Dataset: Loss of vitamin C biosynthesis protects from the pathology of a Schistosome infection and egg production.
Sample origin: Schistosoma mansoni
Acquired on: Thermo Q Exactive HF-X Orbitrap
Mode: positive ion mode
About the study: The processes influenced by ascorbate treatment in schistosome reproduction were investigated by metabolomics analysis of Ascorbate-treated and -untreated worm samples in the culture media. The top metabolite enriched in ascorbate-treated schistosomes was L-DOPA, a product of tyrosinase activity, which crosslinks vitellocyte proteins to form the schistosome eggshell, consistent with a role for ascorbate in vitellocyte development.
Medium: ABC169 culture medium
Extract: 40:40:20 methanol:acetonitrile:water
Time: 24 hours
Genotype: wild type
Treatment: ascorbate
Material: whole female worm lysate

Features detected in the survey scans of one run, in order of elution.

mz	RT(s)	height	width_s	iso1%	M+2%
208.169	417	1.2e5	18	-	-
133.031	417	1.1e5	9	-	-
77.805	417	1.1e5	17	-	-
145.133	417	1.1e5	26	-	-
77.817	417	8.9e4	13	-	-
663.452	417	8.6e4	27	-	-
116.073	418	9.6e5	16	-	-
230.113	418	6.1e5	9	-	-
177.086	418	4.7e5	7	-	-
148.113	418	3.9e5	30	-	-
194.102	418	3.4e5	10	-	-
175.107	418	3.4e5	13	-	-
116.074	418	3.2e5	13	-	-
213.123	418	2.4e5	14	-	-
199.180	418	1.5e5	15	-	-
306.158	418	1.1e5	14	-	-
223.063	419	2.2e5	19	-	-
247.184	419	1.1e5	11	-	-
105.104	421	1.0e6	11	-	-
103.828	421	3.9e5	8	33	-
243.108	421	3.6e5	10	-	-
344.090	421	3.2e5	11	-	-
385.128	421	2.5e5	9	-	-
174.033	421	2.5e5	10	-	-
502.372	421	9.7e4	24	-	-
158.081	421	9.6e4	11	-	-
176.091	421	9.4e4	9	-	-
284.134	422	2.2e5	7	-	-
204.009	423	2.4e5	8	-	-
235.080	423	2.0e5	15	-	-
149.026	423	2.0e5	7	-	-
147.117	423	1.8e5	14	-	-
195.087	423	1.4e5	17	-	-
430.087	423	1.1e5	7	-	-
250.050	424	1.9e6	16	10	-
176.139	424	1.4e6	5	-	-
140.068	424	1.2e6	3	-	-
261.087	424	7.6e5	5	-	-
277.061	424	6.9e5	6	-	-
104.992	424	3.4e5	7	-	-
406.130	424	1.6e5	18	-	-
188.035	425	5.1e5	7	-	-
338.181	425	5.0e5	14	-	-
221.185	425	4.4e5	6	-	-
116.094	425	3.1e5	26	-	-
464.141	425	1.7e5	32	-	-
263.073	425	1.5e5	11	-	-
243.133	425	1.3e5	6	-	-
258.113	426	1.2e6	6	-	-
162.076	426	2.0e5	10	-	-
103.815	426	1.9e5	18	-	-
538.173	426	1.7e5	5	-	-
147.112	426	1.6e5	15	-	-
144.982	426	1.2e5	33	-	-
170.092	426	1.1e5	6	-	-
234.076	427	1.3e6	15	-	-
103.828	427	4.4e5	16	-	-
104.387	427	4.1e5	14	-	-
274.187	427	3.9e5	7	-	-
203.052	427	3.8e5	11	-	-
246.181	429	9.8e5	14	-	-
86.060	429	6.9e5	9	-	-
260.116	429	6.1e5	8	-	-
247.139	429	1.8e5	7	-	-
270.119	429	1.7e5	11	-	-
221.084	429	1.3e5	7	-	-
77.806	429	1.1e5	6	-	-
213.098	430	8.6e5	10	-	-
105.104	430	8.2e5	10	-	-
261.144	430	6.2e5	13	-	-
204.097	430	4.3e5	5	-	-
252.144	430	4.3e5	10	-	-
130.159	430	2.3e5	7	-	-
104.400	430	2.1e5	18	-	-
546.399	430	1.2e5	7	-	-
786.162	431	3.7e5	19	-	-
338.050	431	3.6e5	22	-	-
286.139	431	3.5e5	7	-	-
223.063	431	2.7e5	8	-	-
94.045	431	1.8e5	18	-	-
225.396	432	3.1e5	8	-	-
76.039	432	2.4e5	22	-	-
185.092	432	1.3e5	8	-	-
239.105	433	2.1e6	5	-	-
176.139	433	1.5e6	5	-	-
96.044	433	3.6e5	5	-	-
401.158	433	3.4e5	11	-	-
127.050	433	2.2e5	5	-	-
400.039	433	2.1e5	9	-	-
234.108	433	1.9e5	18	-	-
665.118	433	1.4e5	23	-	-
105.042	434	1.6e5	11	-	-
247.128	435	7.3e5	24	-	-
116.107	435	3.4e5	5	-	-
485.117	435	1.9e5	10	-	-
229.118	436	3.1e5	14	-	-
194.117	436	3.0e5	15	-	-
247.166	436	2.9e5	36	-	-
781.855	436	2.0e5	16	-	-
91.054	438	3.0e5	18	-	-
134.081	438	1.9e5	8	-	-
258.189	439	1.8e6	7	-	-
259.107	439	7.6e5	9	-	-
225.394	439	7.0e5	16	-	-
133.073	439	5.2e5	9	-	-
397.646	439	3.7e5	12	-	-
429.087	439	3.4e5	26	-	-
120.081	439	2.9e5	8	-	-
168.076	439	1.7e5	16	-	-
258.126	440	1.1e6	11	-	-
491.178	440	9.3e5	19	-	-
595.152	440	7.1e5	10	-	-
389.178	440	5.7e5	20	-	-
236.992	440	4.6e5	7	-	-
280.004	440	3.3e5	12	-	-
384.065	440	3.0e5	19	-	-
446.119	440	2.6e5	18	-	-
104.087	441	2.2e6	6	-	-
526.195	441	2.1e6	8	49	-
260.171	441	8.3e5	16	-	-
258.083	441	7.4e5	9	-	-
258.143	441	7.2e5	8	-	-
120.041	441	3.3e5	10	-	-
193.082	441	3.2e5	7	-	-
77.807	441	2.1e5	31	-	-
259.107	442	1.2e6	9	-	-
794.296	442	8.1e5	7	-	-
74.060	442	7.9e5	7	-	-
90.050	442	7.0e5	16	-	-
523.197	442	5.0e5	11	-	-
70.022	442	2.9e5	14	-	-
530.189	442	2.6e5	9	-	-
140.011	442	2.4e5	8	-	-
98.060	442	2.0e5	8	-	-
125.000	443	1.9e6	9	-	-
284.106	443	1.0e6	7	-	-
98.984	443	8.9e5	10	-	-
225.396	443	8.7e5	5	-	-
545.179	443	6.2e5	9	-	-
361.086	443	5.3e5	11	-	-
257.022	443	4.7e5	15	-	-
259.205	443	4.4e5	16	-	-
469.197	443	4.3e5	11	-	-
344.090	443	3.6e5	15	-	-
537.514	443	2.7e5	8	-	-
259.255	443	2.6e5	8	-	-
77.818	443	2.5e5	12	-	-
77.875	443	2.2e5	9	-	-
86.096	444	1.3e6	16	-	-
725.240	444	4.9e5	10	-	-
162.076	444	2.8e5	24	-	-
187.126	444	2.8e5	31	-	-
300.471	444	2.5e5	10	-	-
111.091	444	2.1e5	8	-	-
172.152	444	1.9e5	14	-	-
119.089	446	2.3e6	6	-	-
258.121	446	2.2e6	11	-	-
484.114	446	1.9e6	12	23	-
446.157	446	1.3e6	11	-	-
258.123	446	1.1e6	11	-	-
239.105	446	1.1e6	6	-	-
118.110	446	6.2e5	8	-	-
126.055	446	5.6e5	7	-	-
483.117	446	5.5e5	12	-	-
445.161	446	4.9e5	6	-	-
280.179	446	4.2e5	11	-	-
166.026	446	3.5e5	10	-	-
300.469	446	3.2e5	43	-	-
507.152	446	2.9e5	15	-	-
77.863	446	1.9e5	30	-	-
129.066	447	2.6e6	15	-	-
362.083	447	2.2e6	12	13	-
131.081	447	1.5e6	14	-	-
468.139	447	1.4e6	11	22	-
234.076	447	1.1e6	11	-	-
112.087	447	7.5e5	6	-	-
91.052	447	6.2e5	11	-	-
719.269	447	4.3e5	18	-	-
250.050	448	1.6e6	14	-	-
176.139	448	9.6e5	11	-	-
118.063	448	4.6e5	7	-	-
230.078	448	4.0e5	11	-	-
467.143	448	3.4e5	10	-	-
194.117	448	1.7e5	7	-	-
132.073	449	7.6e5	3	-	-
407.074	449	3.3e5	8	-	-
90.280	449	2.5e5	8	-	-
118.123	450	3.5e5	9	-	-
90.062	450	3.3e5	8	-	-
217.129	450	3.1e5	11	-	-
116.047	450	1.9e5	10	-	-
126.022	451	7.6e5	8	-	-
70.066	451	3.0e5	6	-	-
186.035	451	2.2e5	9	-	-
81.045	451	1.9e5	9	-	-
132.104	452	9.6e5	6	-	-
132.066	452	7.2e5	7	-	-
151.047	453	2.3e5	15	-	-
96.922	453	1.5e5	7	-	-
147.072	455	1.4e6	14	-	-
401.157	455	5.2e5	9	-	-
757.226	455	2.1e5	10	-	-
233.112	455	2.0e5	8	-	-
249.155	456	2.3e6	7	-	-
191.040	456	8.8e5	12	-	-
147.071	456	5.8e5	7	-	-
187.030	456	3.7e5	10	-	-
463.145	456	2.6e5	31	-	-
132.068	457	1.0e6	9	-	-
132.086	457	9.8e5	11	-	-
132.085	457	9.7e5	12	-	-
132.082	457	7.6e5	12	-	-
686.095	457	7.4e5	14	-	-
207.014	457	7.3e5	12	-	-
147.063	457	3.9e5	16	-	-
147.094	457	3.4e5	17	-	-
343.163	458	1.9e6	11	-	-
147.110	458	1.2e6	9	-	-
132.064	458	8.1e5	10	-	-
128.070	458	7.8e5	19	-	-
132.088	458	6.2e5	14	-	-
225.394	458	6.0e5	14	-	-
147.089	458	5.3e5	8	-	-
147.067	458	4.4e5	11	-	-
125.071	458	3.8e5	14	-	-
72.056	458	3.3e5	16	-	-
239.105	459	1.1e6	7	-	-
229.117	459	7.5e5	18	-	-
146.081	459	5.7e5	27	-	-
149.023	459	4.7e5	15	-	-
115.050	459	3.4e5	12	-	-
96.044	459	3.4e5	14	-	-
132.477	459	2.8e5	9	-	-
138.055	459	2.7e5	14	-	-
154.058	459	2.7e5	8	-	-
77.874	459	1.8e5	16	-	-
77.841	459	1.5e5	25	-	-
101.071	460	2.5e6	12	-	-
133.073	460	2.0e6	15	-	-
247.128	460	5.5e5	11	-	-
290.133	460	5.0e5	10	-	-
564.048	460	4.6e5	10	-	-
82.065	460	3.4e5	12	-	-
402.178	460	3.0e5	18	-	-
86.035	460	2.5e5	12	-	-
97.076	460	2.1e5	25	-	-
89.505	460	1.3e5	12	-	-
120.081	461	2.4e5	37	-	-
97.039	461	2.1e5	10	-	-
212.007	461	2.0e5	8	-	-
336.083	461	1.8e5	9	-	-
475.279	461	1.7e5	6	-	-
132.081	463	1.5e6	8	-	-
314.111	463	1.2e6	7	-	-
148.073	463	8.5e5	12	-	-
80.049	463	7.6e5	26	-	-
132.083	463	6.7e5	10	-	-
130.054	463	6.1e5	9	-	-
131.047	463	5.8e5	10	-	-
132.090	463	4.5e5	12	-	-
524.097	464	9.9e5	10	-	-
357.061	464	6.8e5	9	-	-
299.112	464	3.7e5	7	-	-
257.090	464	2.9e5	6	-	-
205.999	465	1.7e6	11	-	-
136.061	465	1.6e6	8	-	-
126.022	465	8.4e5	11	-	-
151.017	465	4.0e5	7	-	-
540.071	465	3.7e5	9	-	-
91.054	465	3.3e5	30	-	-
72.044	465	3.1e5	15	-	-
170.057	465	2.0e5	8	-	-
168.048	466	1.2e6	9	-	-
168.049	466	6.6e5	9	-	-
169.042	466	4.8e5	8	-	-
168.050	466	3.8e5	9	-	-
951.044	466	3.6e5	12	-	-
998.187	466	3.1e5	9	-	-
168.062	466	3.1e5	6	-	-
691.134	466	2.7e5	9	-	-
526.092	466	2.0e5	8	-	-
127.086	466	1.6e5	17	-	-
831.151	467	1.3e6	11	25	-
168.003	467	1.2e6	9	-	-
168.040	467	1.2e6	6	-	-
524.055	467	6.5e5	10	-	-
169.040	467	5.8e5	11	-	-
502.114	467	4.6e5	7	-	-
87.044	467	3.9e5	9	-	-
351.108	467	3.8e5	9	-	-
337.075	467	3.2e5	7	-	-
90.057	467	3.0e5	7	-	-
323.144	467	2.6e5	18	-	-
109.076	467	2.3e5	59	-	-
168.056	467	2.0e5	9	-	-
168.052	467	1.7e5	8	-	-
515.105	468	1.7e6	9	21	-
87.055	468	1.0e6	10	-	-
428.035	468	5.8e5	19	-	-
682.141	468	3.9e5	8	-	-
116.034	468	3.5e5	11	-	-
90.039	468	2.9e5	9	-	-
443.154	468	2.8e5	7	-	-
300.097	468	2.4e5	6	-	-
74.097	468	1.3e5	9	-	-
574.092	469	2.0e6	11	14	-
542.067	469	1.0e6	14	19	-
367.138	469	2.7e5	8	-	-
154.044	469	2.7e5	9	-	-
258.144	469	2.6e5	16	-	-
73.789	469	2.6e5	18	-	-
383.098	469	2.5e5	10	-	-
322.106	469	2.5e5	11	-	-
168.060	469	2.0e5	9	-	-
227.102	469	1.5e5	18	-	-
379.130	471	3.0e5	9	-	-
145.097	471	1.1e5	5	-	-
239.105	472	1.5e6	5	-	-
332.561	472	4.7e5	9	-	-
124.087	472	4.5e5	54	-	-
138.054	472	3.7e5	6	-	-
110.060	472	3.7e5	20	-	-
532.139	472	3.1e5	7	-	-
475.126	472	3.0e5	10	-	-
127.050	472	2.7e5	7	-	-
97.039	472	2.2e5	7	-	-
537.087	472	2.2e5	11	-	-
702.070	472	2.0e5	7	-	-
155.042	472	1.9e5	11	-	-
356.144	472	1.8e5	11	-	-
358.207	473	6.1e5	10	20	-
233.112	473	5.4e5	7	-	-
1011.176	473	2.9e5	8	-	-
162.076	473	2.6e5	11	-	-
186.123	473	2.6e5	40	-	-
637.133	473	2.1e5	13	-	-
568.183	473	1.9e5	11	-	-
203.113	473	1.8e5	8	-	-
469.069	473	1.4e5	9	-	-
687.098	473	1.4e5	7	-	-
346.330	473	1.4e5	19	-	-
892.465	473	9.8e4	7	-	-
950.597	474	4.7e5	9	-	-
423.170	474	3.2e5	7	-	-
162.112	474	2.4e5	18	-	-
124.039	474	2.3e5	9	-	-
719.269	474	2.2e5	10	-	-
950.492	474	2.1e5	8	271	-
618.315	474	1.8e5	13	-	-
162.022	474	1.8e5	9	-	-
148.074	474	1.7e5	8	-	-
126.102	474	1.2e5	11	-	-
77.874	474	1.2e5	9	-	-
276.166	475	1.3e6	11	-	-
198.076	475	4.1e5	14	-	-
149.057	475	1.5e5	14	-	-
131.117	476	8.9e5	26	-	-
950.706	476	5.6e5	5	-	-
308.081	476	3.7e5	8	-	-
386.213	476	1.9e5	9	-	-
291.064	476	1.8e5	11	-	-
346.160	476	1.8e5	6	-	-
591.209	476	1.8e5	10	-	-
130.023	476	1.5e5	7	-	-
359.192	476	1.5e5	11	-	-
77.863	476	1.4e5	32	-	-
348.048	476	1.3e5	7	-	-
227.113	477	1.3e6	8	-	-
124.058	477	3.8e5	34	-	-
308.102	477	3.7e5	9	-	-
450.182	477	2.3e5	7	-	-
127.039	477	2.0e5	16	-	-
261.144	477	1.9e5	7	-	-
345.126	477	1.7e5	17	-	-
158.081	477	1.7e5	10	-	-
488.137	477	1.4e5	7	-	-
175.107	477	1.1e5	7	-	-
194.102	478	2.0e6	10	7	-
238.045	478	1.4e6	8	-	-
176.091	478	1.3e6	11	-	-
148.064	478	5.2e5	11	-	-
951.266	478	2.8e5	14	-	-
233.058	478	2.8e5	9	-	-
415.142	478	2.4e5	7	-	-
148.066	478	2.3e5	11	-	-
741.251	478	2.2e5	10	-	-
352.055	478	2.1e5	9	-	-
277.169	478	2.0e5	9	-	-
252.144	478	1.9e5	13	-	-
320.036	478	1.7e5	8	-	-
1010.911	478	1.3e5	13	-	-
585.106	478	1.2e5	6	-	-
88.039	480	1.9e6	9	-	-
254.018	480	5.1e5	8	-	-
496.213	480	4.3e5	9	-	-
146.980	480	3.6e5	14	-	-
198.052	480	3.4e5	8	-	-
195.002	480	3.3e5	6	-	-
472.163	480	3.0e5	9	-	-
308.082	480	2.5e5	6	-	-
